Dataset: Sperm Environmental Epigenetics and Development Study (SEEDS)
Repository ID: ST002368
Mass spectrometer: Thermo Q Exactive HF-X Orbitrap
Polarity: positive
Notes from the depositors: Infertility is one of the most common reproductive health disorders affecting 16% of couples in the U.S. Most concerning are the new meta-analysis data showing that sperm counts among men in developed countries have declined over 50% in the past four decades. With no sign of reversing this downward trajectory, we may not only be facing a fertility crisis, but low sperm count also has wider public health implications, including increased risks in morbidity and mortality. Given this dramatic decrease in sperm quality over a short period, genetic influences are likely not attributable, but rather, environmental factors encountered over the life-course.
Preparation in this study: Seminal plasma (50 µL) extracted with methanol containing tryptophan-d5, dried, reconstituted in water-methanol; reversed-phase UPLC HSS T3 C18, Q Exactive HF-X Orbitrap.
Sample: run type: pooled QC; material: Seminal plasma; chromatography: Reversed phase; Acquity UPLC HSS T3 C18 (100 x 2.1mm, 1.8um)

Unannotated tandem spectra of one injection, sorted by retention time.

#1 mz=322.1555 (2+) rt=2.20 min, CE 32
70.0288 (18), 72.0809 (34), 84.0808 (19), 127.0504 (28), 129.1024 (72), 226.1188 (100), 239.1507 (13), 240.1340 (27), 372.1885 (14), 373.1725 (35)

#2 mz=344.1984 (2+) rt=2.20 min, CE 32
165.0551 (17), 278.1032 (26), 280.1182 (20), 287.1747 (21), 296.1162 (26), 308.1136 (37), 326.1233 (100), 334.6384 (26), 335.6855 (64), 336.1859 (16)

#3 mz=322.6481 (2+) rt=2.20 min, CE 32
70.0289 (22), 72.0809 (41), 84.0809 (19), 127.0504 (30), 129.1024 (82), 226.1187 (100), 239.1503 (12), 240.1339 (29), 372.1890 (14), 373.1722 (41)

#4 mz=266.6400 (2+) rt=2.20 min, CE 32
70.0649 (28), 72.0807 (48), 84.0446 (70), 102.0557 (26), 110.0709 (22), 156.0772 (24), 183.1130 (100), 286.1514 (29), 304.1607 (27), 367.2047 (36)

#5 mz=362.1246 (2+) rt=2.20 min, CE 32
70.0288 (100), 72.0807 (19), 84.0806 (30), 129.1013 (20), 226.1185 (19), 317.1246 (22), 321.1124 (26), 330.1176 (67), 344.1144 (44), 353.1198 (34)

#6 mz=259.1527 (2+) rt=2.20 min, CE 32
84.0444 (88), 84.0809 (98), 86.0962 (45), 102.0550 (40), 129.1021 (58), 130.0867 (59), 147.1134 (48), 196.1437 (55), 197.1285 (100), 250.1485 (77)

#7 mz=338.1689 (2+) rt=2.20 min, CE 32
72.0807 (46), 84.0442 (78), 84.0806 (47), 110.0711 (75), 129.1028 (75), 147.1133 (41), 236.0476 (100), 258.1445 (78), 295.1256 (98), 355.1635 (29)

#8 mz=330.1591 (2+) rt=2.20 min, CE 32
70.0288 (42), 72.0808 (56), 84.0806 (22), 129.1023 (100), 226.1186 (41), 239.1507 (22), 240.1342 (30), 262.1387 (25), 308.1638 (34), 373.1707 (36)

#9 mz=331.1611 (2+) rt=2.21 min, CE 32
70.0289 (44), 72.0809 (62), 84.0811 (24), 129.1025 (100), 145.0609 (24), 226.1190 (39), 239.1510 (20), 240.1342 (30), 262.1400 (24), 373.1725 (35)

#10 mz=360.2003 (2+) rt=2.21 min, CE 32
84.0809 (100), 86.0966 (39), 106.0499 (13), 129.1023 (65), 226.1195 (10), 244.1296 (11), 274.0254 (15), 351.6887 (25), 360.2022 (48), 373.1691 (7)

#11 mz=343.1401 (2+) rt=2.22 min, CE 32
70.0289 (20), 72.0808 (40), 84.0807 (25), 129.1022 (34), 289.1391 (32), 298.1427 (35), 334.1348 (100), 334.6333 (32), 343.1422 (95), 662.3170 (22)

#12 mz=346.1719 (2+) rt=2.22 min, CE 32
72.0808 (20), 127.0864 (9), 142.0864 (15), 187.1078 (100), 188.1112 (8), 215.1027 (12), 216.1001 (8), 390.2094 (15), 477.2404 (55), 478.2439 (10)

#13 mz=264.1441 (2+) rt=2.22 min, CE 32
72.0807 (30), 84.0807 (35), 129.1025 (84), 182.1176 (70), 186.1131 (26), 200.1284 (57), 228.1236 (75), 240.1354 (24), 246.1333 (100), 264.1441 (45)

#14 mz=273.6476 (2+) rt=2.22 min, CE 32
72.0809 (26), 84.0810 (9), 129.1023 (100), 157.0976 (9), 222.1250 (4), 239.1499 (12), 240.1341 (12), 372.1882 (9), 373.1716 (14), 390.1989 (4)

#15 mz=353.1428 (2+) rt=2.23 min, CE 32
70.0287 (92), 84.0809 (66), 295.1266 (56), 298.1408 (51), 324.1617 (53), 343.1412 (95), 353.1411 (66), 435.2291 (51), 568.2688 (72), 683.2877 (100)

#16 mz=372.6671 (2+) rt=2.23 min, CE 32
70.0653 (8), 83.0604 (11), 84.0443 (6), 84.0809 (22), 120.0810 (20), 128.0821 (6), 129.1024 (100), 222.1235 (10), 239.1508 (23), 240.1342 (39)

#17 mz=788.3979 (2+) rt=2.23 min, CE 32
110.0715 (8), 120.0808 (11), 129.1023 (26), 216.1359 (5), 378.1976 (4), 707.3625 (5), 707.8671 (4), 779.4018 (5), 779.8961 (4), 788.3899 (100)

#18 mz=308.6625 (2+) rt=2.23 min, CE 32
70.0289 (100), 70.0652 (79), 84.0808 (20), 88.0390 (13), 116.0709 (35), 129.1021 (42), 218.8688 (14), 258.8659 (15), 501.2234 (13), 546.2874 (14)

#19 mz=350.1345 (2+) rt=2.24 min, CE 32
84.0810 (13), 226.1027 (40), 226.5955 (18), 247.1063 (12), 283.6159 (42), 284.1092 (39), 292.6211 (60), 293.1204 (15), 341.6214 (16), 350.1345 (100)

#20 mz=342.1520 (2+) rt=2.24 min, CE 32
72.0809 (32), 84.0806 (12), 101.0711 (15), 129.1024 (40), 239.1511 (15), 240.1339 (19), 262.1409 (17), 272.1241 (11), 342.1516 (100), 661.3147 (26)

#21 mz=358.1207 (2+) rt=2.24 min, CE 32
70.0289 (33), 72.0809 (25), 84.0808 (50), 129.1016 (28), 291.6002 (39), 300.6068 (79), 301.1088 (24), 349.1173 (34), 349.6098 (28), 358.1200 (100)

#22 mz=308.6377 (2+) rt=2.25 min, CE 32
70.0288 (100), 70.0652 (82), 88.0394 (26), 116.0707 (41), 129.1021 (36), 218.8671 (19), 240.1348 (20), 251.5999 (19), 258.8623 (23), 502.1895 (20)

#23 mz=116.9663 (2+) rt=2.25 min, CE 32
54.9471 (6), 70.9421 (4), 71.9521 (5), 72.0809 (21), 72.9577 (5), 84.9597 (100), 88.9519 (7), 100.1120 (22), 102.9705 (7), 116.9661 (4)

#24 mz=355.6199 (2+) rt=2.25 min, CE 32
72.0808 (77), 84.0444 (60), 84.0807 (63), 110.0716 (100), 129.1025 (62), 223.1118 (26), 240.1373 (27), 302.1091 (26), 310.6228 (65), 355.6194 (84)

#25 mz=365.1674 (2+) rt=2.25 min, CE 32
70.0288 (21), 70.0653 (100), 84.0444 (35), 87.0554 (54), 88.0393 (30), 110.0714 (23), 116.0706 (74), 185.0552 (22), 386.2133 (14), 501.2399 (40)

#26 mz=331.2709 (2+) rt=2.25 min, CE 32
70.0288 (47), 72.0809 (65), 84.0808 (21), 129.1022 (100), 145.0605 (24), 226.1181 (45), 239.1502 (23), 240.1339 (30), 262.1393 (24), 373.1710 (38)

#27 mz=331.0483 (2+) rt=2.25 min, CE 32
70.0289 (50), 72.0809 (63), 84.0808 (25), 129.1024 (100), 145.0609 (22), 226.1188 (44), 240.1341 (30), 262.1399 (25), 373.1744 (33), 390.1976 (21)

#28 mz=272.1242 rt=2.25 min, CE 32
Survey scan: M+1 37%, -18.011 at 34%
72.0809 (100), 79.0401 (3), 84.0810 (8), 111.0925 (5), 145.0606 (13), 173.0557 (17), 203.9358 (4), 225.9562 (3), 255.0968 (5), 272.1225 (26)

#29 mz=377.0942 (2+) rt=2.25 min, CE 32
84.0444 (78), 84.0808 (100), 86.0966 (40), 110.0707 (41), 129.1036 (42), 255.0419 (44), 310.5793 (42), 332.0956 (86), 346.0958 (55), 610.1566 (33)

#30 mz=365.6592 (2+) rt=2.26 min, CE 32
70.0288 (23), 70.0652 (100), 84.0446 (12), 87.0552 (54), 88.0394 (30), 116.0708 (75), 185.0562 (27), 386.2137 (16), 501.2412 (35), 616.2635 (13)

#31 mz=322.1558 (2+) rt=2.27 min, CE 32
70.0287 (18), 72.0808 (35), 84.0810 (20), 127.0503 (29), 129.1023 (75), 226.1186 (100), 239.1501 (15), 240.1337 (26), 372.1882 (14), 373.1712 (36)

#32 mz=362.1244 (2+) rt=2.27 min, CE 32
70.0289 (100), 72.0812 (30), 84.0813 (33), 110.0723 (20), 129.1028 (20), 275.0267 (21), 299.6158 (24), 330.1201 (50), 344.1193 (43), 353.1192 (29)

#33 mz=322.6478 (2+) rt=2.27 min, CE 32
70.0289 (20), 72.0809 (35), 84.0808 (16), 127.0502 (26), 129.1023 (72), 226.1187 (100), 239.1500 (11), 240.1346 (28), 372.1874 (13), 373.1729 (37)

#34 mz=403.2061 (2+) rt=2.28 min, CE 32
74.0600 (78), 84.0446 (66), 84.0807 (41), 119.0819 (49), 130.0497 (89), 147.0767 (100), 230.1134 (46), 234.1080 (40), 403.2052 (54), 576.3059 (43)

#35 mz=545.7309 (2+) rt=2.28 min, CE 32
84.0445 (14), 84.0809 (22), 101.0710 (13), 110.0715 (39), 129.1024 (31), 195.0876 (14), 276.1556 (11), 472.2049 (16), 536.7266 (9), 545.7318 (100)

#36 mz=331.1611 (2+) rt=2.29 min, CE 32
70.0290 (47), 72.0809 (61), 129.1024 (100), 145.0609 (23), 173.0553 (23), 226.1184 (40), 239.1499 (23), 240.1356 (30), 262.1395 (23), 373.1741 (32)

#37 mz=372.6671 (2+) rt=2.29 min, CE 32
70.0653 (100), 84.0445 (23), 87.0553 (44), 88.0393 (32), 102.0547 (22), 116.0707 (68), 129.1023 (73), 240.1341 (25), 355.6427 (27), 501.2419 (36)

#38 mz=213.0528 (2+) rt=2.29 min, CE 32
70.0652 (28), 84.0444 (95), 102.0548 (21), 110.0712 (26), 130.0500 (19), 144.9974 (100), 183.9131 (28), 185.0282 (74), 194.9403 (44), 269.0451 (31)

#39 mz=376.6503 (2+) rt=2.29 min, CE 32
84.0444 (94), 84.0808 (29), 102.0546 (28), 110.0715 (28), 249.5974 (29), 328.1194 (21), 369.6372 (24), 371.1302 (28), 376.6489 (100), 443.1630 (23)

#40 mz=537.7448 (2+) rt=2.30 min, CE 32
84.0443 (44), 84.0810 (33), 101.0710 (38), 129.1023 (100), 186.1226 (26), 227.0655 (25), 244.0926 (25), 445.2416 (46), 528.7385 (93), 529.2377 (52)

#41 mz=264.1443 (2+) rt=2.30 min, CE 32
84.0443 (36), 130.0506 (22), 140.1066 (22), 182.1177 (100), 186.1114 (60), 198.1119 (39), 200.1279 (66), 228.1235 (95), 246.1328 (94), 264.1455 (59)

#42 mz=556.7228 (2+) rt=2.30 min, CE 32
84.0443 (5), 84.0809 (10), 110.0714 (18), 129.1023 (9), 483.1933 (13), 483.6962 (5), 492.2109 (7), 547.7156 (5), 548.2103 (4), 556.7222 (100)

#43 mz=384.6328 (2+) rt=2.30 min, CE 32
70.0651 (22), 84.0443 (100), 84.0807 (25), 110.0711 (48), 129.1022 (19), 130.0502 (24), 254.1233 (42), 366.6223 (29), 375.6277 (74), 384.6333 (28)

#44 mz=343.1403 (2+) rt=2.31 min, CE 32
70.0650 (21), 84.0439 (41), 110.0717 (31), 296.3735 (20), 298.1378 (20), 326.1251 (23), 334.1346 (38), 334.6246 (21), 343.1361 (100), 587.6682 (20)

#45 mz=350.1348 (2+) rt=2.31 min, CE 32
84.0809 (15), 110.0724 (16), 226.1044 (17), 226.5971 (16), 283.6147 (38), 284.1106 (39), 292.6199 (43), 302.7794 (10), 341.6248 (13), 350.1349 (100)

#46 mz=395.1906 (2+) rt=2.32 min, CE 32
72.0807 (23), 84.0444 (54), 84.0808 (43), 102.0548 (21), 120.0809 (76), 129.1023 (100), 240.1342 (31), 262.1402 (26), 337.1508 (55), 373.1727 (30)

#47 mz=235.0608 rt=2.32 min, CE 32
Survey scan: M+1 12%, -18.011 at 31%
84.0440 (2), 102.0552 (4), 110.0712 (3), 130.9795 (5), 144.9548 (2), 148.9893 (4), 189.1319 (4), 190.9679 (2), 217.0495 (3), 235.0603 (100)

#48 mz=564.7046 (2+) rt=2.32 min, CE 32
110.0714 (12), 249.5977 (11), 378.1479 (7), 378.6429 (6), 491.1772 (30), 491.6768 (11), 500.1826 (12), 555.6964 (12), 556.1946 (6), 564.7050 (100)

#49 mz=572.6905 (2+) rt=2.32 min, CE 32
84.0447 (19), 84.0809 (38), 110.0716 (35), 129.1025 (40), 276.1555 (21), 499.1647 (28), 520.6862 (74), 521.1855 (34), 563.6850 (26), 572.6908 (100)

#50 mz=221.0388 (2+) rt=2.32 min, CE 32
84.0445 (100), 84.9600 (46), 104.1075 (35), 115.0073 (20), 161.0130 (26), 179.0230 (33), 189.0066 (27), 207.0187 (31), 284.0323 (19), 286.0505 (17)

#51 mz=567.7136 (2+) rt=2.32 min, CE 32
110.0709 (4), 454.6825 (4), 494.1845 (12), 494.6864 (4), 503.1954 (5), 567.7137 (100), 629.2979 (4), 965.4028 (4), 1112.4397 (10), 1113.4413 (4)

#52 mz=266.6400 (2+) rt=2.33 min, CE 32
70.0651 (54), 72.0809 (55), 84.0446 (96), 102.0550 (36), 110.0715 (94), 183.1118 (100), 248.9839 (38), 285.0166 (49), 286.1497 (41), 367.2105 (31)

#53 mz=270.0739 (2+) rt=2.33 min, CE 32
67.6284 (21), 70.0655 (25), 84.0447 (100), 102.0545 (33), 130.0513 (27), 211.0563 (37), 247.5629 (81), 261.5652 (31), 280.6595 (21), 288.0869 (23)

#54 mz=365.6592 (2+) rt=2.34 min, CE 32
70.0289 (29), 70.0652 (100), 84.0450 (16), 87.0554 (63), 88.0393 (23), 116.0707 (74), 185.0567 (33), 386.2104 (15), 501.2410 (43), 616.2761 (19)

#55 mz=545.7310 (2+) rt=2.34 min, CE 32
84.0445 (13), 84.0810 (19), 101.0710 (9), 110.0715 (44), 129.1025 (22), 195.0873 (13), 276.1566 (9), 472.2049 (15), 536.7283 (9), 545.7317 (100)

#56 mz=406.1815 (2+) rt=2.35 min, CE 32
72.0809 (13), 84.0443 (36), 84.0810 (31), 102.0551 (25), 110.0714 (30), 129.1026 (35), 240.1345 (14), 397.1768 (58), 397.6747 (31), 406.1831 (100)

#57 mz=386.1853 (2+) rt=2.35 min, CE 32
72.0809 (43), 84.0445 (51), 84.0808 (41), 129.1022 (100), 239.1508 (25), 240.1340 (34), 262.1397 (36), 336.1653 (26), 337.1508 (78), 373.1728 (40)

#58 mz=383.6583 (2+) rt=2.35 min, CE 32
70.0648 (5), 72.0809 (4), 84.0444 (8), 110.0712 (8), 129.1018 (4), 244.0921 (4), 335.1312 (9), 375.1472 (4), 383.6577 (100), 386.2110 (6)

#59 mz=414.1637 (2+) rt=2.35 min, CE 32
84.0809 (23), 283.1231 (27), 338.6396 (41), 339.1334 (48), 347.6447 (77), 348.1458 (30), 396.6463 (21), 405.1593 (100), 405.6569 (47), 414.1611 (72)

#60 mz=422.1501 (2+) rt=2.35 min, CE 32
84.0444 (93), 84.0808 (100), 102.0550 (64), 110.0717 (55), 129.0662 (69), 129.1020 (65), 340.1101 (50), 404.6234 (55), 413.1469 (77), 422.1518 (75)
